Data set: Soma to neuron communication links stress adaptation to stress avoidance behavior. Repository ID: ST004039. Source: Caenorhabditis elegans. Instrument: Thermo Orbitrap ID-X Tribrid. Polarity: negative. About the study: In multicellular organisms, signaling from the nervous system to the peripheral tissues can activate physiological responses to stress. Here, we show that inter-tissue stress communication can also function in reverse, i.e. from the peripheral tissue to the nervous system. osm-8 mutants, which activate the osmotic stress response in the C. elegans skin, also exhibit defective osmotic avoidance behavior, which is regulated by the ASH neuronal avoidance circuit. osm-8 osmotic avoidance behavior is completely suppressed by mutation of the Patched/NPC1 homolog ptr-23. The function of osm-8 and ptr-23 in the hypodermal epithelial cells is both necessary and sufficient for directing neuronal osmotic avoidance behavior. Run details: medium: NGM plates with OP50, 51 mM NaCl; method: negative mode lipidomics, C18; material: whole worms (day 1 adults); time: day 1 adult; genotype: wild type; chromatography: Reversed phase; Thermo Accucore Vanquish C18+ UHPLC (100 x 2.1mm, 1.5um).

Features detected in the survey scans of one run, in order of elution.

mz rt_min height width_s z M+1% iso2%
457.3169 4.89 6.4e4 23 - - -
545.2601 4.89 6.4e4 65 - - -
455.3375 4.89 6.1e4 40 - - -
416.2369 4.89 5.9e4 59 - - -
597.4733 4.89 5.8e4 14 - - -
376.1692 4.89 5.7e4 78 - - -
591.3388 4.89 5.6e4 37 - - -
577.2329 4.91 2.5e5 11 1 40 -
537.4887 4.91 2.1e5 6 - - -
417.1764 4.91 1.2e5 62 - - -
371.2438 4.91 1.0e5 12 - - -
491.2860 4.91 8.0e4 14 - - -
859.5522 4.91 7.7e4 18 - - -
481.2289 4.91 7.4e4 38 - - -
443.3012 4.91 5.3e4 40 - - -
339.2537 4.91 5.3e4 125 - - -
489.3431 4.94 2.6e5 11 - - -
491.3588 4.94 2.0e5 6 - - -
921.5678 4.94 1.2e5 17 - - -
559.2756 4.94 6.8e4 21 - - -
551.4676 4.94 6.8e4 9 - - -
545.2964 4.94 6.5e4 76 - - -
515.3223 4.94 5.3e4 87 - - -
527.3586 4.94 5.1e4 12 - - -
445.2544 4.96 2.9e5 8 - - -
461.3301 4.96 2.0e5 5 - - -
288.2924 4.96 1.3e5 9 - - -
399.3113 4.96 1.3e5 9 - - -
510.2288 4.96 9.2e4 6 - - -
493.4259 4.96 7.7e4 30 - - -
274.1376 4.96 7.2e4 237 - - -
565.2867 4.96 7.2e4 12 - - -
846.5493 4.96 6.9e4 20 - - -
258.1428 4.96 6.7e4 14 - - -
553.3744 4.96 6.2e4 8 - - -
439.3791 4.96 5.2e4 56 - - -
427.2699 4.96 4.9e4 46 - - -
457.2084 4.99 1.1e5 18 - - -
874.5777 4.99 6.5e4 33 - - -
485.2754 4.99 5.4e4 29 - - -
411.2022 4.99 5.3e4 43 - - -
290.1325 4.99 5.2e4 87 - - -
453.3583 4.99 4.9e4 15 - - -
387.2750 5.01 5.8e4 23 - - -
412.3065 5.01 5.7e4 14 - - -
922.5795 5.04 6.1e4 46 - - -
788.5076 5.06 1.3e5 12 - - -
858.5492 5.06 1.1e5 41 - - -
892.5328 5.06 7.2e4 11 - - -
341.3058 5.09 9.9e4 8 - - -
480.3457 5.12 2.8e5 8 1 26 -
381.2068 5.12 7.7e4 15 - - -
930.5708 5.12 4.5e4 15 - - -
844.5334 5.12 4.5e4 17 - - -
872.5650 5.14 2.2e5 27 1 48 -
864.5390 5.14 6.3e4 11 - - -
882.5493 5.17 3.7e5 8 1 49 -
834.5498 5.17 9.8e4 15 1 45 -
866.5545 5.17 5.6e4 8 - - -
876.5384 5.17 4.5e4 14 - - -
697.3594 5.19 1.5e5 9 1 33 -
446.3485 5.19 1.1e5 6 - - -
389.2671 5.22 1.3e5 8 - - -
772.5128 5.22 1.0e5 8 - - -
942.5699 5.22 9.9e4 17 1 49 -
756.4816 5.22 5.1e4 32 - - -
918.5489 5.24 1.8e5 8 - - -
519.2449 5.24 1.2e5 14 - - -
325.2747 5.24 1.1e5 11 - - -
501.2342 5.24 1.1e5 11 - - -
527.4316 5.24 7.8e4 6 - - -
902.5543 5.24 7.3e4 29 1 78 -
854.5542 5.24 6.5e4 44 - - -
744.4819 5.27 9.2e4 12 - - -
786.4918 5.27 4.5e4 9 - - -
269.2386 5.29 8.9e4 6 - - -
559.4578 5.29 7.5e4 6 - - -
842.5170 5.29 6.5e4 14 - - -
393.2127 5.29 4.9e4 24 - - -
627.5568 5.32 2.4e5 6 - - -
770.4969 5.32 1.3e5 14 1 56 -
433.2546 5.32 6.0e4 6 - - -
411.3113 5.32 4.6e4 21 - - -
415.1605 5.32 4.4e4 26 - - -
297.2798 5.34 2.0e5 59 1 26 -
309.1707 5.34 6.6e4 72 - - -
299.0061 5.34 5.2e4 41 - - -
393.2775 5.37 2.0e5 8 - - -
641.5723 5.37 1.7e5 6 - - -
403.3063 5.37 1.6e5 8 - - -
613.5410 5.37 1.4e5 8 - - -
479.3375 5.37 9.6e4 6 - - -
895.5525 5.37 7.3e4 9 - - -
447.1869 5.37 6.9e4 12 - - -
455.3376 5.37 4.8e4 53 - - -
443.3011 5.37 4.6e4 9 - - -
443.3378 5.39 8.1e4 8 - - -
732.4816 5.39 7.1e4 18 - - -
256.1998 5.39 6.0e4 49 - - -
507.2808 5.39 4.5e4 50 - - -
885.5680 5.42 7.1e4 12 - - -
814.5229 5.42 4.7e4 43 - - -
359.2436 5.42 4.5e4 41 - - -
870.5491 5.45 8.9e4 21 1 61 -
473.2026 5.45 4.5e4 44 - - -
776.5075 5.47 7.7e4 21 - - -
760.5127 5.47 6.5e4 35 - - -
899.5811 5.47 5.3e4 15 - - -
351.2514 5.50 2.2e5 8 - - -
878.5542 5.50 1.5e5 15 1 69 -
880.5697 5.50 1.3e5 12 1 69 -
883.5529 5.50 6.4e4 6 - - -
978.5675 5.50 6.3e4 11 - - -
257.2121 5.50 5.3e4 38 - - -
844.5128 5.52 1.1e5 9 - - -
333.2798 5.52 8.6e4 6 - - -
559.4578 5.55 3.1e5 8 1 39 -
517.2288 5.55 4.8e4 33 - - -
302.1690 5.55 4.4e4 11 - - -
860.5648 5.57 3.6e5 9 1 40 -
425.3059 5.57 2.9e5 9 1 34 -
563.2708 5.57 5.5e4 49 - - -
751.4777 5.57 4.9e4 12 1 70 -
415.1605 5.57 4.5e4 26 - - -
813.4705 5.60 2.2e5 8 - - -
313.0784 5.60 1.3e5 11 - - -
844.5700 5.60 4.8e4 6 - - -
894.5492 5.65 2.5e5 8 1 43 -
856.5339 5.65 2.0e5 9 1 55 -
509.1702 5.65 1.4e5 20 1 29 -
633.3124 5.65 4.8e4 14 - - -
569.1915 5.65 4.4e4 20 - - -
577.2330 5.67 1.7e5 11 1 47 -
768.4816 5.67 1.3e5 9 1 59 -
395.3528 5.72 2.9e5 8 1 33 -
883.5523 5.72 4.5e4 8 - - -
522.3564 5.75 4.0e5 8 - - -
794.4972 5.75 3.4e5 8 1 50 -
433.1713 5.75 4.4e4 35 - - -
397.3685 5.77 1.2e5 8 - - -
776.4866 5.77 9.6e4 9 - - -
840.5383 5.77 6.8e4 14 - - -
778.5022 5.77 6.7e4 6 - - -
485.2752 5.77 4.7e4 29 - - -
521.4575 5.77 4.5e4 11 - - -
898.5804 5.80 2.6e5 11 1 41 -
810.4920 5.80 6.3e4 9 - - -
882.5834 5.80 4.8e4 9 - - -
758.4970 5.83 2.0e5 8 1 29 -
459.2701 5.83 1.5e5 6 - - -
579.5357 5.83 1.4e5 6 - - -
283.2539 5.83 1.2e5 30 - - -
475.3457 5.83 1.2e5 6 - - -
277.1293 5.83 9.5e4 266 - - -
334.1589 5.83 6.6e4 186 - - -
866.5542 5.83 6.5e4 12 - - -
261.1706 5.83 5.8e4 11 - - -
491.2130 5.83 5.1e4 78 - - -
555.3902 5.83 4.8e4 14 - - -
288.1169 5.83 4.6e4 52 - - -
884.5648 5.85 1.2e5 11 - - -
413.3269 5.85 9.4e4 11 - - -
882.5267 5.85 9.1e4 11 - - -
820.5128 5.85 7.7e4 17 - - -
928.5540 5.85 6.5e4 17 - - -
524.2446 5.85 5.8e4 6 - - -
411.2020 5.85 5.6e4 21 - - -
305.0230 5.85 5.2e4 62 - - -
577.2863 5.85 4.8e4 21 - - -
637.1996 5.85 4.6e4 20 - - -
541.4473 5.88 1.4e5 8 - - -
789.4704 5.90 4.9e4 8 - - -
283.2777 5.93 6.4e4 36 - - -
862.5788 5.93 6.0e4 18 - - -
848.5651 5.93 4.8e4 18 - - -
874.5803 5.95 3.4e5 17 1 57 -
539.4678 5.95 6.3e4 33 - - -
369.3008 5.98 1.7e5 76 - - -
952.5308 5.98 9.1e4 8 - - -
479.2496 5.98 5.3e4 137 - - -
487.4366 6.00 1.2e5 6 - - -
429.3947 6.00 1.2e5 6 - - -
466.4345 6.00 7.9e4 46 - - -
529.2649 6.00 5.6e4 36 - - -
904.5702 6.00 4.6e4 18 - - -
362.1901 6.00 4.4e4 11 - - -
506.2429 6.03 2.1e5 11 - - -
443.2310 6.03 1.2e5 11 - - -
519.3174 6.03 7.7e4 20 - - -
557.2400 6.03 7.5e4 9 - - -
503.2684 6.03 6.9e4 11 - - -
858.5838 6.03 6.1e4 14 - - -
605.3177 6.03 5.8e4 65 - - -
499.2911 6.03 5.4e4 20 - - -
321.1916 6.03 5.3e4 11 - - -
474.2422 6.03 5.2e4 20 - - -
427.2147 6.05 3.5e5 8 - - -
359.1523 6.05 2.7e5 9 - - -
727.5186 6.05 2.6e5 9 1 58 -
887.5010 6.05 2.3e5 6 1 88 -
